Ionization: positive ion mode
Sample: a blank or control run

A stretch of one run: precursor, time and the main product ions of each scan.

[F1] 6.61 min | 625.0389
# DOMINANT [> 25 %]
622.029
# INTERMEDIATE [5–25 %]
540.007 623.033
# MINOR [≤ 5 %]
393.972 455.988 475.994 477.990 558.017

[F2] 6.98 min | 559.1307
# DOMINANT [> 25 %]
559.130
# MINOR [≤ 5 %]
283.047 355.066

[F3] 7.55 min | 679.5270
# DOMINANT [> 25 %]
679.531
# INTERMEDIATE [5–25 %]
140.068 495.265 551.329 552.344 607.395 663.454 664.457

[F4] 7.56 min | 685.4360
# DOMINANT [> 25 %]
685.436
# MINOR [≤ 5 %]
289.191

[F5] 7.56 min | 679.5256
# DOMINANT [> 25 %]
679.525
# INTERMEDIATE [5–25 %]
495.264 551.326 607.400 608.398 663.462
# MINOR [≤ 5 %]
552.327

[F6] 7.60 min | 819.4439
# DOMINANT [> 25 %]
679.528 680.533 701.507
# INTERMEDIATE [5–25 %]
162.907 284.817 576.498 681.532 702.509 738.548 819.439

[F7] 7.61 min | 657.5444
# DOMINANT [> 25 %]
357.280 358.281
# INTERMEDIATE [5–25 %]
135.116 147.117 221.152 247.168 261.186 439.205 495.267 551.325

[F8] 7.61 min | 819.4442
# DOMINANT [> 25 %]
679.529 680.533 701.511
# INTERMEDIATE [5–25 %]
135.118 162.908 681.542 702.514 703.515 739.549 817.412

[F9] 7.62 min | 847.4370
# DOMINANT [> 25 %]
679.525 680.530
# INTERMEDIATE [5–25 %]
681.533
# MINOR [≤ 5 %]
355.073

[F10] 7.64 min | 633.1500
# DOMINANT [> 25 %]
633.150
# INTERMEDIATE [5–25 %]
357.068
# MINOR [≤ 5 %]
223.063 225.061 299.067 355.072 356.071 358.071 361.027 373.101

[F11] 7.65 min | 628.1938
# DOMINANT [> 25 %]
223.064 281.051 285.010 299.062 355.070 356.071
# INTERMEDIATE [5–25 %]
225.046 266.998 357.069 371.099

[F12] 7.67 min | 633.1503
# DOMINANT [> 25 %]
633.149
# INTERMEDIATE [5–25 %]
357.070
# MINOR [≤ 5 %]
223.065 224.065 225.059 299.066 301.060 355.071 356.068 358.069

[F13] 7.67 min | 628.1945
# DOMINANT [> 25 %]
223.064 281.053 285.009 299.063 355.070 356.071 357.067
# INTERMEDIATE [5–25 %]
266.998 371.103 625.035

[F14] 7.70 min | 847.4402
# DOMINANT [> 25 %]
679.527 680.529
# INTERMEDIATE [5–25 %]
681.536
# MINOR [≤ 5 %]
265.250

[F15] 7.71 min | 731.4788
# DOMINANT [> 25 %]
686.436 687.444
# INTERMEDIATE [5–25 %]
688.445 689.444 701.500 729.000 729.498
# MINOR [≤ 5 %]
284.813 728.493

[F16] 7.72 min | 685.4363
# DOMINANT [> 25 %]
685.436

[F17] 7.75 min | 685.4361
# DOMINANT [> 25 %]
685.436
# MINOR [≤ 5 %]
685.560

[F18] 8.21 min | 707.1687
# DOMINANT [> 25 %]
707.168
# MINOR [≤ 5 %]
184.073 223.064 281.051 283.048 285.010 355.074 356.070 357.069 361.027

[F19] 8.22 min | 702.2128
# DOMINANT [> 25 %]
223.065 299.062 355.072 356.070 357.067 359.029
# INTERMEDIATE [5–25 %]
184.073 281.054 285.010 429.090

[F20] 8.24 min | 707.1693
# DOMINANT [> 25 %]
707.169
# INTERMEDIATE [5–25 %]
184.073
# MINOR [≤ 5 %]
223.063 285.008 355.073 356.074 357.067 360.030 361.031 694.575

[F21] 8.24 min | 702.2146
# DOMINANT [> 25 %]
184.074 223.065 285.010 299.062 341.019 355.070 356.071 359.030 371.105
# INTERMEDIATE [5–25 %]
357.064

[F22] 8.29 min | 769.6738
# DOMINANT [> 25 %]
179.002 194.995 769.673
# INTERMEDIATE [5–25 %]
164.984 180.979 196.990 197.014 213.007 229.001 488.280

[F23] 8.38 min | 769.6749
# DOMINANT [> 25 %]
179.002 769.675
# INTERMEDIATE [5–25 %]
164.985 180.982 194.996 198.993 213.008 267.093 449.294 488.280

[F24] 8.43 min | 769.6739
# DOMINANT [> 25 %]
769.673
# INTERMEDIATE [5–25 %]
164.984 179.002 180.980 194.996 197.012 210.991 213.006 214.988 229.004

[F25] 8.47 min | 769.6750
# DOMINANT [> 25 %]
179.002 769.675
# INTERMEDIATE [5–25 %]
164.985 180.979 194.997 197.012 210.992 213.004 229.005 488.288

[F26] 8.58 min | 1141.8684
# DOMINANT [> 25 %]
357.278
# INTERMEDIATE [5–25 %]
339.271 358.286 713.554 714.556 732.570
# MINOR [≤ 5 %]
359.285 731.556 749.567 1106.845

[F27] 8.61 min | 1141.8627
# DOMINANT [> 25 %]
357.280
# INTERMEDIATE [5–25 %]
339.268 358.285 713.550 714.544 731.559 732.559
# MINOR [≤ 5 %]
375.286 1123.843 1141.863

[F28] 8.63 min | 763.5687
# DOMINANT [> 25 %]
763.570
# INTERMEDIATE [5–25 %]
184.074 355.263 462.266 464.281 465.286 480.272 761.588
# MINOR [≤ 5 %]
309.258 486.283

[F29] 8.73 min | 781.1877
# DOMINANT [> 25 %]
781.187
# INTERMEDIATE [5–25 %]
355.069 356.072 357.068
# MINOR [≤ 5 %]
165.090 223.063 281.052 285.011 299.061 359.032

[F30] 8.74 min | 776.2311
# DOMINANT [> 25 %]
223.064 281.050 299.062 355.070 356.071 359.029 371.101
# INTERMEDIATE [5–25 %]
341.019 357.067 429.091

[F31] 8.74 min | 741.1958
# DOMINANT [> 25 %]
147.066 149.046 221.084 281.053 282.053 299.062 300.064 341.020 359.028 415.036

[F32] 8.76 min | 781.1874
# DOMINANT [> 25 %]
781.188
# INTERMEDIATE [5–25 %]
165.092 355.071 356.074 357.070 502.265
# MINOR [≤ 5 %]
223.064 224.065 281.054 371.097

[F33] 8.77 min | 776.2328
# DOMINANT [> 25 %]
223.064 299.062 355.071 371.100 429.092
# INTERMEDIATE [5–25 %]
165.091 266.999 281.052 356.073 359.030

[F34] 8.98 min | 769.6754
# DOMINANT [> 25 %]
179.001 194.995 769.677
# INTERMEDIATE [5–25 %]
180.005 180.981 197.010 210.991 213.005 229.001 435.274

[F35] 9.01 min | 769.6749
# DOMINANT [> 25 %]
179.001 197.014 769.675
# INTERMEDIATE [5–25 %]
164.986 180.002 180.982 194.995 196.977 213.007 228.999

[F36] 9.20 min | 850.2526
# DOMINANT [> 25 %]
223.063 355.070 356.071 371.102 429.089
# INTERMEDIATE [5–25 %]
281.051 299.062 341.020 357.067 359.030

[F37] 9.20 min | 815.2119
# DOMINANT [> 25 %]
221.084 281.052 299.062 355.070 356.070
# INTERMEDIATE [5–25 %]
239.096 341.020 357.068 359.029 415.039

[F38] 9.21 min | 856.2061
# DOMINANT [> 25 %]
357.069 856.205
# INTERMEDIATE [5–25 %]
223.064 301.061 355.071 356.071 358.070 371.100 372.103 373.099

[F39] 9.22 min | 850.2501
# DOMINANT [> 25 %]
223.065 355.070 356.070 371.102
# INTERMEDIATE [5–25 %]
285.009 299.062 341.019 357.070 359.031 429.088

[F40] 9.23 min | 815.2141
# DOMINANT [> 25 %]
221.085 281.050 299.061 355.071 356.071
# INTERMEDIATE [5–25 %]
149.045 239.097 266.999 285.011 357.068

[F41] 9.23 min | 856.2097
# DOMINANT [> 25 %]
355.072 357.068 856.208
# INTERMEDIATE [5–25 %]
223.066 281.050 356.072 361.026 371.102 372.100 431.085

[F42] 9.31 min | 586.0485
# DOMINANT [> 25 %]
558.016 586.047
# INTERMEDIATE [5–25 %]
82.946 327.228 331.956 393.974 411.981 455.988 475.996 559.019

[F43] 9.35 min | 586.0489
# DOMINANT [> 25 %]
558.016 586.047
# INTERMEDIATE [5–25 %]
109.100 305.246 327.222 393.970 455.985 475.990 496.008 559.027

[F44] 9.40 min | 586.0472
# DOMINANT [> 25 %]
558.018 586.049
# INTERMEDIATE [5–25 %]
413.992 455.986 475.995 559.019
# MINOR [≤ 5 %]
235.092 412.013

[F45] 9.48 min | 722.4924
# DOMINANT [> 25 %]
495.266 496.266 551.330 552.333 607.391 608.395 663.454 664.458
# INTERMEDIATE [5–25 %]
439.206 685.440

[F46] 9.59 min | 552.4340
# DOMINANT [> 25 %]
550.629
# INTERMEDIATE [5–25 %]
157.101 214.891
# MINOR [≤ 5 %]
95.085 119.085 175.148 177.165 187.149 189.166 203.179

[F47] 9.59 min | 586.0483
# DOMINANT [> 25 %]
558.016 586.047
# INTERMEDIATE [5–25 %]
306.284 308.294 309.278 310.307 393.975 455.993 475.989 559.020

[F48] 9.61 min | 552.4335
# DOMINANT [> 25 %]
550.628
# INTERMEDIATE [5–25 %]
119.086 121.100 177.165 214.890
# MINOR [≤ 5 %]
109.099 131.085 133.101 145.100 159.119

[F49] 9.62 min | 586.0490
# DOMINANT [> 25 %]
308.295 309.281 558.016 586.046
# INTERMEDIATE [5–25 %]
306.279 310.305 393.971 475.997 559.025 583.488

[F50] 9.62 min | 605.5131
# DOMINANT [> 25 %]
605.512
# INTERMEDIATE [5–25 %]
310.309 603.437
# MINOR [≤ 5 %]
135.082 603.395

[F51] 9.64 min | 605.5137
# DOMINANT [> 25 %]
605.512
# INTERMEDIATE [5–25 %]
603.409
# MINOR [≤ 5 %]
179.105 338.310 602.487

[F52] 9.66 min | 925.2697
# DOMINANT [> 25 %]
299.062 355.071 356.070 371.102 429.090 922.013
# INTERMEDIATE [5–25 %]
281.052 357.070 359.028 372.100

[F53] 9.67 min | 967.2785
# DOMINANT [> 25 %]
299.062 355.071 356.072 359.030 371.102 429.087
# INTERMEDIATE [5–25 %]
223.065 281.051 341.015 357.069

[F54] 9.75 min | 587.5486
# DOMINANT [> 25 %]
587.548
# INTERMEDIATE [5–25 %]
558.018 585.449 586.048
# MINOR [≤ 5 %]
151.149 393.968 413.976 455.981 475.994 559.016

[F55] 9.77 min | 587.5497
# DOMINANT [> 25 %]
587.549
# INTERMEDIATE [5–25 %]
558.018 586.049
# MINOR [≤ 5 %]
121.101 331.955 393.973 455.988 475.997 559.020 585.448

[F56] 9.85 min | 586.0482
# DOMINANT [> 25 %]
475.995 558.018 586.046
# INTERMEDIATE [5–25 %]
117.959 393.971 413.977 455.982 540.003 559.023 584.538

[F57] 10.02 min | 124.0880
# DOMINANT [> 25 %]
122.098 124.088
# INTERMEDIATE [5–25 %]
79.056 83.062 106.066 107.068 111.944 121.091
# MINOR [≤ 5 %]
80.052 116.971
